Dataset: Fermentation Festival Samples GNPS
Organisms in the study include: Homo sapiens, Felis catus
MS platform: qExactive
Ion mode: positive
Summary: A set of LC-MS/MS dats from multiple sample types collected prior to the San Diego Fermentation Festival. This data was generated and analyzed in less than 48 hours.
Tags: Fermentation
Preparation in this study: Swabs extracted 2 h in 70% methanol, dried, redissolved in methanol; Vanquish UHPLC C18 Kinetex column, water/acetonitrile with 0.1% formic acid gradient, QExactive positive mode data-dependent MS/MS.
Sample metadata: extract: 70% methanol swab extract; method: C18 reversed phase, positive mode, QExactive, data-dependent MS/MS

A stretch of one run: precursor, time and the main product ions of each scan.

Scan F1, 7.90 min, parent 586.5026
# MZ int
109.1014 45
111.0807 6
121.1012 11
135.1166 10
137.0960 9
149.1320 19
151.1119 6
155.1065 43
165.1272 6
173.1172 100
195.1376 18
259.2050 10
277.2152 39
295.2263 24

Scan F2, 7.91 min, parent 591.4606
# MZ int
109.1016 1
194.7702 1
195.0990 47
221.1147 2
235.1307 2
266.9767 1
293.2101 2
307.1881 2
317.2100 4
335.2187 73
573.4504 1
591.4614 100

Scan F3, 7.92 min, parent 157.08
# MZ int
111.0808 1
115.9643 100
116.9720 2
133.9747 20
139.1118 4
157.0836 45

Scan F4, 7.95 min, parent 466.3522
# MZ int
105.0338 12
149.0596 95
163.0752 5
269.2473 4
283.2628 100

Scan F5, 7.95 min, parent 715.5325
# MZ int
116.0417 2
120.9662 8
132.9282 1
164.0081 10
277.0510 2
348.2868 37
362.3025 14
534.6061 2
552.5338 9
574.5153 100
592.5248 31
672.4914 46
674.9564 2

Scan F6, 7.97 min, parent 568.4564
# MZ int
125.0961 19
133.1011 14
139.0754 9
145.1011 10
149.0960 20
151.0756 10
151.1117 23
153.0906 18
167.1065 58
177.0907 11
183.1015 21
195.1014 100
259.1688 13
277.1794 18

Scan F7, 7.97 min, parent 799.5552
# MZ int
459.2551 19
487.2866 16
599.3807 1
707.5063 3
799.5522 100

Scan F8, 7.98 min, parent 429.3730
# MZ int
109.1013 38
111.1171 27
119.0856 27
121.1013 31
135.1165 27
145.1011 30
157.1013 28
159.1169 39
175.1117 49
253.1948 29
271.2056 29
393.3517 62
411.3611 100
429.3719 40

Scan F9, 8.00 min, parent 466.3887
# MZ int
101.0601 22
105.0336 4
105.0701 39
119.0489 4
119.0855 26
131.0861 4
133.1012 100
147.1166 33
149.0596 40
157.1009 32
163.0749 4
175.1115 58
193.1222 28
283.2628 49

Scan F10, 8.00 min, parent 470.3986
# MZ int
109.1016 13
111.1170 14
123.1169 13
159.1169 13
175.1117 25
217.1581 19
229.1589 17
257.1892 15
271.2054 22
353.3198 14
357.3148 26
393.3502 27
411.3615 100
429.3721 42

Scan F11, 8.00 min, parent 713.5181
# MZ int
120.9660 10
140.1797 1
164.0080 18
285.7952 1
306.2762 35
320.2921 10
386.2420 2
404.2533 14
418.2691 5
550.5196 2
572.5012 100
590.5115 28
652.4604 2
670.4777 34

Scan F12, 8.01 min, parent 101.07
# MZ int
101.0713 100
101.0793 38
101.1077 7
101.1155 3

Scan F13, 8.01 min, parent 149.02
# MZ int
103.0550 1
105.0337 21
107.0858 1
111.0445 2
121.0286 15
121.1014 1
121.9666 1
131.0492 1
133.1399 1
149.0232 100

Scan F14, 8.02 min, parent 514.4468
# MZ int
101.0601 100
107.0858 22
109.1014 13
113.0600 17
121.1013 23
133.1011 22
135.1167 30
149.1325 52
151.1117 43
159.1167 76
177.1275 36
195.1379 69
233.2262 19
261.2199 7

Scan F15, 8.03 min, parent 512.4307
# MZ int
101.0600 54
105.0702 16
113.0599 52
119.0857 9
125.0598 7
129.0547 23
133.1011 67
147.1167 33
151.1116 20
157.1008 18
165.1272 20
175.1116 90
193.1221 100
211.1327 50

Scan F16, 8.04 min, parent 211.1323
# MZ int
101.0601 55
105.0704 32
113.0599 82
119.0857 15
129.0546 14
133.1012 100
147.1164 36
149.0593 18
151.1116 18
157.1016 23
165.1277 12
175.1116 68
193.1223 44
211.1316 18

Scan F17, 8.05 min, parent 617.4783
# MZ int
195.0987 4
221.1143 2
235.1308 1
270.3338 1
285.8971 1
317.2087 2
319.2233 3
321.2372 1
333.1669 38
333.2030 2
335.2188 25
361.1955 2
617.4744 100

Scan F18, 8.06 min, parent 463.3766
# MZ int
109.1013 7
111.1170 6
137.0595 11
139.0751 32
151.0753 8
165.0547 9
167.0701 12
177.0911 100
179.0699 17
399.3611 6
403.3592 19
417.3727 29
427.3530 6
445.3668 46

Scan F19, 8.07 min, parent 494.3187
# MZ int
147.1173 1
253.0420 40
309.1046 90
327.1148 1
365.1672 100
383.1785 2
421.2295 5
447.3461 2

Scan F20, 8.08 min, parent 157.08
# MZ int
115.9643 100
116.9721 3
121.1012 1
133.9746 20
139.1109 1
157.0838 31

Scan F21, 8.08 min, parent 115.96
# MZ int
115.9644 46
116.0169 6
116.0628 3
116.0707 17
116.0820 7
116.1070 40
116.1436 100

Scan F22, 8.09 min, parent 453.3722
# MZ int
109.1014 41
123.1169 45
137.1324 100
173.1322 16
175.1480 18
187.1479 17
201.1634 19
203.1792 32
213.1635 25
215.1792 28
241.1945 17
243.2104 34
255.2102 21
393.3510 53

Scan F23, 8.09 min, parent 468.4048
# MZ int
101.0600 4
107.0858 11
115.0752 3
119.0857 4
121.0650 14
121.1014 9
131.0858 2
133.1008 10
135.0807 3
135.1170 46
149.1323 34
159.1167 35
177.1271 100
195.1378 38

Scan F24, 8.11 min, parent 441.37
# MZ int
107.0857 42
109.1014 71
121.1013 74
123.1169 56
133.1012 36
135.1167 48
137.1323 40
147.1166 25
149.1323 33
161.1323 29
245.2260 38
257.2261 29
271.2415 33
441.3720 100

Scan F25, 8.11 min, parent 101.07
# MZ int
101.0352 5
101.0713 100
101.0793 30
101.1076 7

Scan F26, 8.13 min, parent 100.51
# MZ int
100.0760 100
100.1124 6
100.9573 2

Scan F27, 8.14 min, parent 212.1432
# MZ int
120.0810 20
142.1445 4
181.1008 28
212.1430 100

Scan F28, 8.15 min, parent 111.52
# MZ int
100.0142 20
100.9570 100
102.9566 63
104.9523 20

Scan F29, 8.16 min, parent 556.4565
# MZ int
101.0604 15
107.0860 7
109.1013 8
121.1010 7
129.0546 8
145.1015 6
149.0959 22
163.1118 15
167.1066 51
173.0962 3
191.1066 34
197.1173 6
209.1170 100
521.4172 6

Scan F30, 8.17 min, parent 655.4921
# MZ int
225.1093 5
298.6859 2
301.2130 2
319.2239 13
337.2724 6
375.2488 10
399.2105 2
411.3615 13
655.4893 100

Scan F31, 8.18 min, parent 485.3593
# MZ int
160.0488 4
201.0880 37
208.7822 5
219.0622 64
251.1506 4
485.3565 100

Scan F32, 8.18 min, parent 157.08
# MZ int
115.9643 100
116.9721 2
133.9746 19
139.1120 1
157.0836 48

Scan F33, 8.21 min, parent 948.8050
# MZ int
197.0116 19
213.0065 39
214.9856 36
229.0011 100
247.0117 23
254.9627 32
254.9983 26
281.1049 27
283.0838 13
297.0995 9
325.0761 26
339.0923 18
601.4846 72
769.6734 92

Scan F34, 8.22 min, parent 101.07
# MZ int
100.9570 2
101.0350 5
101.0713 100
101.0793 27
101.1077 7
101.1149 1

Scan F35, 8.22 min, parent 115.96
# MZ int
115.9643 38
116.0706 20
116.0824 7
116.1072 63
116.1436 100

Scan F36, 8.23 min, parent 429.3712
# MZ int
109.1015 6
149.0960 10
163.1114 18
165.0909 100
175.1117 6
177.0908 13
187.1120 4
189.1271 4
191.1065 13
201.1275 6
205.1217 12
219.1383 8
233.1534 6
429.3719 12

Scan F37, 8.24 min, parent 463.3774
# MZ int
109.1015 7
137.0602 20
139.0753 26
151.0750 16
165.0546 7
165.0908 23
177.0907 100
179.0700 18
193.0867 9
399.3615 20
403.3584 23
417.3703 25
445.3665 35
463.3751 12

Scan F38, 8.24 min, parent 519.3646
# MZ int
103.9900 12
163.8648 14
200.1137 11
215.1281 98
227.2019 20
237.1093 52
299.0614 28
409.3304 100
431.3140 18

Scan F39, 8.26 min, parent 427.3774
# MZ int
107.0858 3
111.1171 3
121.1012 22
131.0853 2
139.1116 51
149.0960 6
157.1223 3
167.1064 3
185.1169 16
203.1275 100

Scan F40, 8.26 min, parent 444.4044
# MZ int
111.1170 2
121.1012 13
131.0852 1
139.1116 31
149.0961 3
157.1219 3
167.1065 2
185.1169 16
203.1275 100

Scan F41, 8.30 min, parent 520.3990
# MZ int
105.0337 36
109.1014 4
111.1169 1
121.1011 3
123.1166 1
135.1167 3
149.0596 5
163.0751 100
174.1271 1
323.2939 88
337.3100 3

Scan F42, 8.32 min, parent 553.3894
# MZ int
107.0856 2
109.1015 4
119.0852 3
121.1009 2
133.1014 2
147.1163 3
250.2512 2
261.2200 2
262.2519 19
263.1972 3
263.2563 23
279.2314 11
298.0680 2
313.1801 100

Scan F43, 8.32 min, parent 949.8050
# MZ int
197.0113 20
213.0064 28
214.9849 33
229.0011 100
230.0010 30
232.9959 16
247.0113 19
254.9624 17
254.9983 15
281.1049 16
325.0761 17
601.4827 26
602.4884 71
770.6735 86

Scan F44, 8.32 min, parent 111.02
# MZ int
102.9565 100

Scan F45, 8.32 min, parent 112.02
# MZ int
100.9571 100
107.0123 21

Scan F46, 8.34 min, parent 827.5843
# MZ int
487.2868 18
513.3021 4
515.3181 14
665.5349 1
735.5350 3
827.5833 100

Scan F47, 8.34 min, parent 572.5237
# MZ int
109.1015 5
121.1009 5
123.1166 4
141.1269 3
252.2685 13
264.2679 48
265.2524 20
272.2573 4
282.2787 100
285.2419 3
300.2895 31
407.3274 3
536.5024 13
554.5133 22

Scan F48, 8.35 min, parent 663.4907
# MZ int
128.0318 8
136.0615 5
334.2345 4
403.2578 3
421.2667 24
435.2809 3
439.2063 1
495.2644 3
530.4534 3
558.4495 5
576.4590 38
601.4937 4
645.4807 15
663.4908 100

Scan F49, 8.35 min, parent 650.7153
# MZ int
109.1011 4
111.1173 2
227.2002 100
268.2997 2
282.3150 60
339.2881 4
367.2827 2
492.5498 4
496.5460 4
509.4555 17
520.5095 2
520.5804 26
522.5978 8
538.5917 8

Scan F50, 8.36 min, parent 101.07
# MZ int
101.0349 23
101.0713 100
101.0793 17
101.1077 15

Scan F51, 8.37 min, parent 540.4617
# MZ int
101.0601 46
113.0599 46
129.0546 19
133.1011 71
147.1168 31
157.1010 19
165.1270 17
175.1116 92
193.1221 100
211.1325 48
238.2526 17
250.2525 73
264.2679 24
268.2626 16

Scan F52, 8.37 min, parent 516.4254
# MZ int
109.1014 40
123.1170 4
127.1118 93
137.1324 10
155.1429 68
165.1633 5
173.1170 2
183.1742 33
271.1895 2
299.2212 87
327.2524 100
355.2835 98
383.3150 92
447.3474 5

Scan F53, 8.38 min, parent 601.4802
# MZ int
109.1014 5
197.0113 17
198.9911 5
213.0058 26
214.9854 32
229.0011 100
232.9956 12
247.0119 20
267.0888 15
281.1055 6
283.0851 5
299.0806 6
317.1736 45
319.2232 27

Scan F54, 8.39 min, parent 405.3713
# MZ int
111.0804 7
139.0752 28
149.0232 3
153.0905 17
167.1060 12
181.1219 16
195.1381 11
209.1540 10
223.1693 7
237.1836 2
265.2159 3
279.2320 7
349.3123 3
405.3723 100

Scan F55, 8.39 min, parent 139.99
# MZ int
111.0914 1
116.9721 100
122.0714 25
123.0552 1
123.0916 4
126.9674 2
139.9877 4

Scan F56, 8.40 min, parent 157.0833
# MZ int
111.0920 3
115.9642 100
133.9743 20
139.1115 2
157.0838 61

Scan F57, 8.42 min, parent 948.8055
# MZ int
197.0118 17
213.0060 26
214.9853 27
229.0011 100
232.9959 14
240.9831 15
247.0120 24
254.9626 17
254.9979 18
267.0894 16
281.1044 20
325.0770 22
601.4850 69
769.6724 63

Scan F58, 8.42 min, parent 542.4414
# MZ int
107.0856 30
109.1014 40
121.1013 29
127.1117 49
135.1167 85
155.1426 43
271.1894 57
299.2213 71
325.2367 60
353.2676 42
355.2832 47
381.2978 44
409.3310 100
437.3609 34

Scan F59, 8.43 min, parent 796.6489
# MZ int
107.9257 2
109.1011 2
133.0860 2
227.2003 100
337.2727 11
347.7921 2
392.6516 2
472.0404 2
698.2224 3
724.4238 2
736.8253 3
749.2596 2

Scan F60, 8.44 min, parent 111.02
# MZ int
102.9565 100

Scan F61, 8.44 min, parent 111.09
# MZ int
102.9565 1
111.0919 100

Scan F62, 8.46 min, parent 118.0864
# MZ int
100.0761 1
100.1125 11
101.0600 3
118.0864 100

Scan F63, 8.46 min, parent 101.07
# MZ int
101.0349 35
101.0713 100
101.0793 16
101.1076 21

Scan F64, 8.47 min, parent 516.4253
# MZ int
109.1016 22
123.1167 10
127.1116 17
137.1324 9
155.1427 12
215.1274 53
239.2360 10
243.1586 100
271.1902 26
299.2207 10
327.2517 16
355.2822 14
383.3151 48
411.3458 77

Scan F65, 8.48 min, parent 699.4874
# MZ int
120.0033 2
150.0124 1
286.2113 2
287.1953 8
369.2493 2
409.2449 1
427.2540 33
427.3074 1
457.2628 6
554.4516 5
612.4531 1
669.4785 100
699.4841 18

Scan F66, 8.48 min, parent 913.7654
# MZ int
240.9831 73
254.9625 100
254.9987 83
256.9776 48
257.0135 8
258.9929 16
268.9781 46
270.9933 33
272.9719 16
274.9883 18
325.0764 56
339.0933 24
341.1095 13
493.2655 18

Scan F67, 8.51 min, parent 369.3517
# MZ int
109.1014 55
121.1012 23
123.1168 25
133.1011 24
135.1167 60
147.1167 100
149.1324 28
161.1323 86
175.1481 39
189.1634 20
215.1794 26
243.2108 23
259.2413 20
369.3510 95

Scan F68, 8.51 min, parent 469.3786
# MZ int
100.0311 4
104.9716 16
287.1741 85
469.3789 100

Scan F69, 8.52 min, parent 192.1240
# MZ int
109.0762 18
110.0715 35
111.0794 7
112.0870 17
119.0495 7
124.0870 13
134.0709 13
149.0822 22
150.0910 6
150.1026 24
151.0977 44
152.1052 7
175.0977 22
192.1238 100

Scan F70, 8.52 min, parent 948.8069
# MZ int
197.0115 20
213.0063 30
214.9855 36
229.0011 100
240.9831 17
247.0118 22
254.9624 20
254.9985 19
267.0893 18
281.1048 23
325.0770 23
339.0917 15
601.4854 75
769.6729 76

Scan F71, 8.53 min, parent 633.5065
# MZ int
117.0908 1
135.0026 1
209.1152 6
225.0740 1
295.2226 3
313.2747 6
321.2392 24
334.2329 1
377.2654 15
587.5387 6
633.5057 100

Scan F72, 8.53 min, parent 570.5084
# MZ int
107.0858 6
109.1014 10
121.1011 9
123.1168 8
135.1165 10
141.1273 17
153.1270 15
169.1582 11
183.1377 100
233.2257 10
243.2104 7
251.2365 30
261.2207 14
279.2314 66

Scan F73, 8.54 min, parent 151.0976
# MZ int
105.0700 2
107.0607 1
107.0858 8
109.0647 2
109.0761 9
109.1013 4
110.0715 48
111.0793 66
123.0445 1
123.0803 1
124.0871 16
133.1013 3
134.0712 11
151.0977 100

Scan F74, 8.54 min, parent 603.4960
# MZ int
116.0806 1
229.0018 1
230.9983 1
319.1880 13
319.2222 1
320.2266 1
321.2393 25
557.4998 3
603.4954 100

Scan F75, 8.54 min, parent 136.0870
# MZ int
106.9876 1
108.0555 1
109.0109 2
109.0762 31
119.0603 6
121.0636 2
121.0882 2
136.0867 100

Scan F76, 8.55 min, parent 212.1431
# MZ int
120.0810 26
160.1511 4
181.1008 21
212.1434 100

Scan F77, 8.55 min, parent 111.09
# MZ int
110.0715 5
111.0442 1
111.0569 2
111.0677 3
111.0919 100

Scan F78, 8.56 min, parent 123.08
# MZ int
123.0559 3
123.0795 100
123.0918 92
123.1171 10

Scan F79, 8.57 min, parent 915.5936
# MZ int
241.9806 8
254.9622 11
255.9619 5
256.9595 13
256.9975 10
268.9790 4
269.9786 5
326.0777 10
327.0758 4
497.3052 4
659.3602 68
687.3882 4
753.5463 13
915.5978 100

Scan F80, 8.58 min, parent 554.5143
# MZ int
107.0857 2
109.1014 3
111.1170 3
121.1012 6
123.1169 3
135.1168 7
149.1322 2
219.2113 5
237.2208 7
252.2681 26
264.2682 100
282.2785 23
300.2893 2
312.2527 9

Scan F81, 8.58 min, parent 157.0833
# MZ int
106.0181 3
111.0744 4
111.1167 4
113.0966 3
115.9642 100
121.1011 4
133.9746 18
139.0767 3
139.1117 6
140.1178 3
155.0819 3
157.0842 58

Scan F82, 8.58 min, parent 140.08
# MZ int
111.0917 3
112.0874 2
116.9721 100
122.0714 45
123.0554 2
123.0918 11
126.9678 2
140.0817 74

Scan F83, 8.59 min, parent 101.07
# MZ int
101.0349 50
101.0713 100
101.0792 21
101.1076 42

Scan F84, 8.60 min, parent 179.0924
# MZ int
105.0698 3
110.0715 4
111.0917 1
119.0856 1
120.0558 4
124.0871 1
136.0868 5
137.0821 100
138.1022 7
139.1104 1
152.1180 1
161.1322 3
162.1024 5
179.0924 23

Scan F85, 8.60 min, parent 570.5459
# MZ int
109.1014 13
111.1169 5
123.1172 5
135.1172 4
233.2262 13
251.2351 4
266.2839 44
268.2630 15
279.2309 4
284.2945 68
302.3045 4
326.3050 13
534.5234 46
552.5341 100

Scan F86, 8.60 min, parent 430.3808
# MZ int
164.0830 56
165.0907 100
205.1229 13
289.2520 4
355.3153 4
430.3800 77

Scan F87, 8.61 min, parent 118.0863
# MZ int
100.0762 4
100.1125 29
101.0601 6
118.0865 100

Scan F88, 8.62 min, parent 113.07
# MZ int
106.0419 3
113.0712 100

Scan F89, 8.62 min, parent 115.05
# MZ int
115.0503 47
115.0756 18
115.0870 34
115.0949 100
115.1229 9

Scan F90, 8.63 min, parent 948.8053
# MZ int
197.0112 16
213.0063 26
214.9856 29
229.0011 100
232.9967 15
247.0114 22
254.9626 20
254.9980 15
267.0890 17
281.1046 17
325.0770 23
435.2784 15
601.4857 69
769.6729 66

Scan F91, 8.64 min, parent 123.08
# MZ int
108.0567 2
123.0794 100
